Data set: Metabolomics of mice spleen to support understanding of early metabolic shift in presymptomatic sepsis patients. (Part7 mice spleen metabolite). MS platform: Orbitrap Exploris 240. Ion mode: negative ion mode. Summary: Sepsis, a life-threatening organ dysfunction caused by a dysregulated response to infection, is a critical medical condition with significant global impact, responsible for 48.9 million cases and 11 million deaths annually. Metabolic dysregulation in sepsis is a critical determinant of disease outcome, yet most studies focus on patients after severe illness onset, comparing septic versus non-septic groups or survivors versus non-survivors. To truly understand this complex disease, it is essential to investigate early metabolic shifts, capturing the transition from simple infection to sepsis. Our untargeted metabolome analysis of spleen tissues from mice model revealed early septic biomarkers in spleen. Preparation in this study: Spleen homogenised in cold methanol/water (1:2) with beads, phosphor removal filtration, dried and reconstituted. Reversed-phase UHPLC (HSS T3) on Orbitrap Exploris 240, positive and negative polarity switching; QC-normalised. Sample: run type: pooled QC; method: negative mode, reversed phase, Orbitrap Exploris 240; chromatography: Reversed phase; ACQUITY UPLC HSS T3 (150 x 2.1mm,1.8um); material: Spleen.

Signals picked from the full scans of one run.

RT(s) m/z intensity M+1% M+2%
369 396.178 1.9e5 - -
369 563.111 1.8e5 - -
369 413.168 1.8e5 - -
369 385.257 1.8e5 - -
369 416.194 1.7e5 - -
369 457.304 1.5e5 - -
369 378.167 1.4e5 - -
369 271.070 1.4e5 - -
369 370.084 1.3e5 - -
369 431.288 1.2e5 - -
369 338.984 1.2e5 - -
369 589.185 1.1e5 - -
369 364.188 1.1e5 - -
369 297.143 9.1e4 - -
369 312.193 8.1e4 - -
369 394.010 7.3e4 - -
369 205.035 6.6e4 - -
369 385.977 6.5e4 - -
369 417.000 6.2e4 - -
370 374.078 4.0e5 24 -
370 346.209 3.2e5 - -
370 371.230 2.6e5 - -
370 343.149 2.0e5 - -
370 300.204 1.9e5 - -
370 451.168 1.7e5 - -
370 372.214 1.6e5 - -
370 485.223 1.4e5 - -
370 329.081 1.2e5 - -
370 145.051 1.1e5 - -
370 319.052 1.0e5 - -
370 230.153 9.7e4 - -
370 366.215 9.4e4 - -
370 573.753 9.0e4 85 -
370 558.236 8.6e4 - -
370 365.160 8.2e4 - -
370 494.943 7.2e4 - -
370 358.083 5.8e4 - -
370 548.208 5.7e4 - -
371 420.218 4.7e5 - -
371 465.272 2.4e5 - -
371 713.376 2.1e5 - -
371 849.448 1.8e5 - -
371 402.149 1.1e5 - -
371 669.337 7.0e4 - -
371 356.182 6.6e4 - -
371 142.051 3.6e5 - -
371 148.044 3.3e5 - -
371 117.056 1.9e5 - -
371 495.282 1.9e5 - -
371 525.088 1.5e5 - -
371 330.983 9.7e4 - -
371 315.927 9.7e4 - -
371 782.405 9.6e4 55 65
371 304.047 9.2e4 - -
371 334.977 9.2e4 - -
371 336.157 8.6e4 - -
371 349.102 8.2e4 - -
371 234.061 6.9e4 - -
371 493.234 6.2e4 - -
371 371.084 5.9e4 - -
372 354.007 4.6e5 - -
372 399.189 4.2e5 17 -
372 584.158 4.0e5 - -
372 370.002 3.8e5 16 37
372 590.124 3.8e5 - -
372 471.225 3.6e5 - -
372 365.044 3.3e5 - -
372 335.034 2.8e5 - -
372 560.114 2.3e5 - -
372 620.135 2.0e5 - -
372 359.974 2.0e5 - -
372 333.107 1.7e5 - -
372 325.005 1.6e5 - -
372 389.984 1.5e5 - -
372 356.004 1.4e5 - -
372 570.142 1.4e5 - -
372 303.096 1.4e5 - -
372 592.122 1.3e5 - -
372 432.153 1.3e5 - -
372 524.137 1.3e5 - -
372 568.299 1.2e5 - -
372 361.971 1.2e5 - -
372 376.037 1.2e5 - -
372 360.982 1.1e5 - -
372 600.152 1.1e5 - -
372 746.422 9.8e4 - -
372 480.964 9.2e4 - -
372 391.981 9.2e4 - -
372 523.219 8.9e4 - -
372 337.034 8.8e4 - -
372 360.042 8.5e4 - -
372 367.044 8.4e4 - -
372 328.117 8.4e4 - -
372 889.444 7.7e4 - -
372 334.026 7.6e4 - -
372 494.274 7.6e4 - -
372 236.106 7.0e4 - -
372 538.234 6.6e4 - -
372 351.078 6.5e4 - -
372 400.013 6.4e4 - -
372 362.978 6.4e4 - -
372 403.021 5.8e4 - -
372 173.082 5.7e4 - -
372 378.036 5.7e4 - -
373 538.289 3.6e5 - -
373 316.152 2.4e5 - -
373 355.015 1.9e5 - -
373 436.197 1.9e5 19 -
373 259.130 1.8e5 - -
373 514.214 1.7e5 - -
373 484.197 1.3e5 - -
373 338.149 1.3e5 - -
373 562.214 1.2e5 - -
373 390.991 1.1e5 - -
373 511.217 9.5e4 - -
373 463.218 9.0e4 - -
373 400.220 8.9e4 - -
373 410.042 7.6e4 - -
373 392.989 5.8e4 - -
373 392.183 3.0e5 - -
373 129.056 2.8e5 - -
373 386.155 2.7e5 - -
373 416.165 1.4e5 - -
373 747.369 1.3e5 - -
373 330.167 1.2e5 - -
373 380.146 1.0e5 - -
373 308.138 8.5e4 - -
373 641.400 7.4e4 - -
374 135.902 3.8e5 - -
374 501.218 3.6e5 - -
374 423.202 2.3e5 - -
374 450.221 1.1e5 - -
374 387.225 8.3e4 - -
374 425.198 8.0e4 - -
375 790.390 3.4e5 51 12
375 331.141 1.5e5 - -
375 498.341 1.4e5 - -
375 302.172 1.1e5 - -
375 288.157 8.1e4 - -
375 400.134 8.0e4 - -
375 373.209 7.5e4 - -
375 444.197 2.6e5 18 -
375 366.180 2.3e5 21 35
375 322.141 1.6e5 - -
375 406.050 1.5e5 - -
375 312.193 1.2e5 - -
375 389.183 1.2e5 - -
375 347.033 8.6e4 - -
375 387.189 8.6e4 - -
375 127.870 8.4e4 - -
375 275.104 8.2e4 - -
375 396.022 8.0e4 - -
375 315.096 7.8e4 - -
375 376.209 7.2e4 - -
375 460.192 6.7e4 - -
375 375.121 6.0e4 - -
375 553.300 5.9e4 35 -
376 538.300 4.5e5 27 -
376 225.897 4.3e5 - -
376 805.925 1.9e5 91 -
376 341.183 1.8e5 - -
376 814.350 1.5e5 - -
376 458.299 1.5e5 - -
376 125.873 1.3e5 - -
376 392.031 8.9e4 - -
376 257.913 6.5e4 - -
377 525.268 1.5e5 27 -
377 429.236 7.3e4 - -
377 358.198 2.1e5 - -
377 164.072 1.7e5 - -
377 301.081 1.5e5 - -
377 414.186 1.5e5 - -
377 379.024 1.2e5 - -
377 298.177 1.0e5 - -
377 301.914 9.3e4 - -
377 605.295 8.7e4 - -
377 513.341 8.3e4 - -
377 332.165 7.9e4 - -
377 346.162 6.9e4 - -
377 387.139 6.6e4 - -
377 314.172 6.0e4 - -
378 344.219 3.6e5 - -
378 311.943 2.8e5 - -
378 372.214 2.2e5 - -
378 775.319 7.5e4 - -
379 300.193 4.0e5 18 -
379 428.288 1.1e5 - -
379 336.170 1.0e5 - -
379 357.214 7.0e4 - -
379 358.015 5.4e4 - -
379 297.143 4.7e5 - -
379 354.021 4.4e5 - -
379 230.153 4.4e5 - -
379 481.301 4.3e5 - -
379 319.052 4.3e5 10 35
379 512.230 3.6e5 - -
379 185.166 3.3e5 - -
379 328.073 2.9e5 - -
379 370.084 2.8e5 25 71
379 355.028 2.7e5 - -
379 515.239 2.6e5 - -
379 356.017 2.6e5 - -
379 556.241 2.3e5 - -
379 346.198 2.2e5 - -
379 345.125 2.2e5 - -
379 536.309 2.1e5 - -
379 265.133 2.0e5 - -
379 397.068 1.9e5 - -
379 357.025 1.8e5 - -
379 365.130 1.8e5 - -
379 475.011 1.7e5 - -
379 358.083 1.7e5 - -
379 546.212 1.5e5 33 -
379 689.399 1.5e5 59 -
379 387.056 1.2e5 - -
379 741.403 1.1e5 - -
379 415.220 1.1e5 - -
379 359.114 1.0e5 - -
379 306.146 1.0e5 - -
379 362.054 1.0e5 - -
379 571.214 1.0e5 - -
379 517.235 9.1e4 - -
379 118.993 8.4e4 - -
379 203.087 8.4e4 - -
379 314.134 7.9e4 - -
379 542.999 6.9e4 - -
379 203.074 6.9e4 - -
379 403.220 6.5e4 - -
379 685.266 6.3e4 - -
379 255.152 5.7e4 - -
379 464.982 5.6e4 - -
380 523.314 2.8e5 - -
380 352.152 1.1e5 - -
380 318.044 1.0e5 - -
380 342.122 9.7e4 - -
380 91.004 9.4e4 - -
380 333.077 8.0e4 - -
380 273.163 7.8e4 - -
380 480.208 7.8e4 - -
380 627.229 7.1e4 - -
380 287.115 6.2e4 - -
380 346.070 6.2e4 - -
381 727.336 2.9e5 90 -
381 314.209 2.6e5 - -
381 560.367 1.8e5 - -
381 859.444 1.6e5 91 -
381 442.066 1.0e5 - -
381 492.197 6.9e4 - -
381 650.791 6.8e4 - -
381 438.073 6.5e4 - -
381 328.188 6.4e4 - -
381 100.934 4.3e5 - -
381 165.019 3.7e5 10 -
381 691.817 2.7e5 77 -
381 834.402 1.9e5 72 -
381 362.172 1.6e5 - -
381 121.029 1.6e5 - -
381 380.183 6.1e4 - -
382 625.819 2.0e5 76 -
382 505.192 1.9e5 - -
382 239.903 1.4e5 - -
382 427.176 1.2e5 - -
382 454.195 1.0e5 - -
382 257.913 5.5e4 - -
382 197.902 5.5e4 - -
383 408.063 4.2e5 - -
383 398.034 2.4e5 - -
383 527.286 1.8e5 - -
383 493.303 1.4e5 - -
383 388.005 9.1e4 - -
383 259.130 8.7e4 - -
383 691.392 8.5e4 - -
383 485.223 7.0e4 - -
383 389.013 6.8e4 - -
383 353.036 5.5e4 - -
383 648.301 2.5e5 82 -
383 331.141 2.4e5 - -
383 260.104 2.3e5 - -
383 755.367 2.3e5 77 -
383 595.271 2.2e5 - -
383 517.255 1.8e5 - -
383 481.278 1.4e5 - -
383 402.178 1.4e5 - -
383 528.268 1.2e5 - -
383 544.275 9.9e4 44 -
383 762.429 9.7e4 - -
383 679.823 8.9e4 - -
383 519.248 8.1e4 47 -
383 472.058 7.7e4 - -
384 293.114 3.9e5 - -
384 444.197 3.0e5 19 -
384 261.088 3.0e5 16 -
384 364.188 2.7e5 21 71
384 346.180 1.1e5 - -
384 376.209 8.7e4 - -
384 473.208 8.7e4 - -
384 401.204 7.8e4 - -
384 393.199 7.1e4 - -
384 368.177 7.1e4 - -
385 709.859 3.7e5 85 -
385 344.219 2.7e5 16 -
385 419.042 2.4e5 - -
385 772.845 1.3e5 76 -
385 374.045 1.1e5 - -
385 456.294 7.7e4 - -
385 438.037 7.3e4 - -
385 437.252 5.4e4 - -
385 304.130 4.1e5 17 -
385 406.050 2.6e5 - -
385 690.347 2.6e5 36 -
385 336.106 1.8e5 - -
385 375.121 1.3e5 - -
385 366.011 1.2e5 - -
385 409.014 1.2e5 - -
385 376.040 1.0e5 - -
385 824.501 8.7e4 - -
385 540.262 8.6e4 - -
386 483.207 8.0e4 - -
387 778.459 1.5e5 44 -
387 651.303 1.2e5 - -
387 418.016 8.4e4 - -
387 788.935 4.5e5 88 -
387 438.073 3.6e5 17 -
387 715.824 2.7e5 75 -
387 428.044 1.9e5 - -
387 393.076 1.7e5 - -
387 383.047 1.6e5 - -
387 761.385 1.5e5 - -
387 361.138 1.4e5 - -
387 300.136 1.2e5 - -
387 232.119 9.3e4 - -
387 315.133 7.2e4 - -
387 430.041 6.2e4 - -
387 420.012 5.6e4 - -
388 314.209 4.2e5 15 -
388 330.204 3.7e5 21 -
388 213.964 1.7e5 - -
388 428.202 1.6e5 - -
388 584.256 1.3e5 - -
388 334.177 8.9e4 - -
388 550.252 8.2e4 - -
388 419.242 7.0e4 - -
388 392.183 6.0e4 - -
389 436.134 1.4e5 - -
389 322.141 1.3e5 - -
389 357.214 8.3e4 - -
389 427.220 8.0e4 - -
389 358.118 7.3e4 - -
389 734.839 6.4e4 - -
389 388.094 4.5e5 14 -
389 378.065 2.5e5 - -
389 848.417 1.4e5 68 -
389 368.142 1.3e5 - -
389 395.161 1.2e5 - -
389 348.158 9.1e4 - -
389 380.062 7.3e4 - -
389 891.980 6.2e4 - -
389 780.365 5.7e4 - -
389 311.159 5.6e4 - -
390 396.022 3.7e5 - -
390 385.993 1.1e5 - -
390 375.121 3.8e5 - -
390 419.197 2.8e5 - -
390 523.264 2.7e5 - -
390 456.295 2.5e5 - -
390 371.266 1.9e5 - -
390 271.166 1.1e5 - -
390 427.256 1.1e5 - -
390 361.053 1.0e5 - -
390 790.886 9.3e4 97 -
390 784.365 7.7e4 - -
390 351.024 6.9e4 - -
390 387.990 6.6e4 - -
390 533.190 6.6e4 - -
391 499.239 4.2e5 21 -
391 307.130 3.1e5 - -
391 318.110 2.9e5 17 -
391 421.222 2.5e5 17 28
391 388.005 2.3e5 - -
391 596.313 1.9e5 - -
391 448.242 1.0e5 - -
391 391.009 9.5e4 - -
391 300.099 8.3e4 - -
391 392.219 7.0e4 - -
391 431.251 5.9e4 - -
391 647.381 5.7e4 - -
391 478.181 5.5e4 - -
392 377.133 4.8e5 17 -
392 626.205 3.9e5 35 -
392 385.246 3.8e5 20 -
392 616.177 3.8e5 41 -
392 363.065 3.7e5 - -
392 300.193 3.6e5 - -
392 649.394 3.3e5 35 -
392 331.128 2.7e5 - -
392 399.272 2.3e5 - -
392 353.036 2.2e5 - -
392 580.199 2.0e5 - -
392 390.002 1.6e5 - -
392 608.367 1.6e5 - -
